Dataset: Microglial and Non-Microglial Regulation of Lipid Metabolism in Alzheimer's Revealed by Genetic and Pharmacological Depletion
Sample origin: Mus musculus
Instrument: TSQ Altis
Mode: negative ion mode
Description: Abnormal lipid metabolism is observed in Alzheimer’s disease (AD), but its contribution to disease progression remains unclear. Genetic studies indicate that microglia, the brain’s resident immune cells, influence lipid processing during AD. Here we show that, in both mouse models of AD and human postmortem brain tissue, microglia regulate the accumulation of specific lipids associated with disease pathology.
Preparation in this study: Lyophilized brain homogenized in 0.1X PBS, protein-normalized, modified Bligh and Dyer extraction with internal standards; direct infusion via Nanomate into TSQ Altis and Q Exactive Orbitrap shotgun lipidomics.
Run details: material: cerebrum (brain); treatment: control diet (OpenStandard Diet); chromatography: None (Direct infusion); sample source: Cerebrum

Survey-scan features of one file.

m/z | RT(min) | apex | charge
941.1 | 0.78 | 2.8e4 | -
939.6 | 0.78 | 2.6e4 | -
913.8 | 0.78 | 2.0e4 | -
741.9 | 0.79 | 5.2e4 | -
615.2 | 0.79 | 4.8e4 | -
904.1 | 0.79 | 3.9e4 | -
873.4 | 0.79 | 3.0e4 | -
730.1 | 0.80 | 5.8e4 | -
629.4 | 0.80 | 4.8e4 | -
642.4 | 0.80 | 3.8e4 | -
803.7 | 0.80 | 2.7e4 | -
623.7 | 0.80 | 2.6e4 | -
929.9 | 0.80 | 2.6e4 | -
997.8 | 0.80 | 1.8e4 | -
649.0 | 0.82 | 6.8e4 | -
716.6 | 0.82 | 6.1e4 | -
850.0 | 0.82 | 5.7e4 | -
676.6 | 0.82 | 5.1e4 | -
861.7 | 0.82 | 4.7e4 | -
782.6 | 0.82 | 4.0e4 | -
910.0 | 0.82 | 2.9e4 | -
900.6 | 0.82 | 2.3e4 | -
726.2 | 0.83 | 6.7e4 | -
798.0 | 0.83 | 5.6e4 | -
860.5 | 0.83 | 5.0e4 | -
620.3 | 0.83 | 4.7e4 | -
972.5 | 0.83 | 3.9e4 | -
923.7 | 0.83 | 3.8e4 | -
967.6 | 0.83 | 3.6e4 | -
883.1 | 0.83 | 3.3e4 | -
992.4 | 0.83 | 3.1e4 | -
956.1 | 0.83 | 2.9e4 | -
978.3 | 0.83 | 2.7e4 | -
613.3 | 0.84 | 7.1e4 | -
736.0 | 0.84 | 6.5e4 | -
733.0 | 0.84 | 4.4e4 | -
707.5 | 0.84 | 4.3e4 | -
938.0 | 0.84 | 4.2e4 | -
758.0 | 0.84 | 3.8e4 | -
901.3 | 0.84 | 3.7e4 | -
998.5 | 0.84 | 3.0e4 | -
612.3 | 0.84 | 2.4e4 | -
784.7 | 0.86 | 6.1e4 | 1
760.3 | 0.86 | 4.7e4 | -
628.3 | 0.86 | 3.9e4 | -
881.9 | 0.86 | 3.0e4 | -
904.4 | 0.86 | 2.8e4 | -
871.8 | 0.86 | 2.7e4 | -
985.9 | 0.86 | 2.6e4 | -
765.9 | 0.87 | 4.8e4 | -
640.9 | 0.87 | 4.3e4 | -
945.5 | 0.87 | 3.7e4 | -
983.5 | 0.87 | 3.5e4 | -
936.4 | 0.87 | 3.1e4 | -
892.1 | 0.87 | 3.0e4 | -
618.5 | 0.88 | 5.1e4 | -
668.8 | 0.88 | 4.3e4 | -
890.4 | 0.90 | 3.9e4 | -
893.7 | 0.90 | 3.3e4 | -
919.6 | 0.90 | 3.0e4 | -
895.6 | 0.90 | 2.9e4 | -
728.5 | 0.91 | 1.3e5 | -
621.0 | 0.91 | 6.2e4 | -
719.1 | 0.91 | 5.1e4 | -
925.3 | 0.91 | 4.2e4 | -
970.5 | 0.91 | 3.6e4 | -
815.9 | 0.91 | 3.2e4 | -
757.1 | 0.92 | 5.1e4 | -
875.0 | 0.92 | 3.4e4 | -
912.5 | 0.92 | 2.6e4 | -
725.1 | 0.94 | 5.1e4 | -
682.9 | 0.94 | 5.0e4 | -
895.3 | 0.94 | 4.6e4 | -
719.7 | 0.94 | 4.6e4 | -
968.8 | 0.94 | 3.6e4 | -
648.7 | 0.95 | 4.5e4 | -
873.4 | 0.95 | 4.3e4 | -
718.1 | 0.95 | 3.8e4 | -
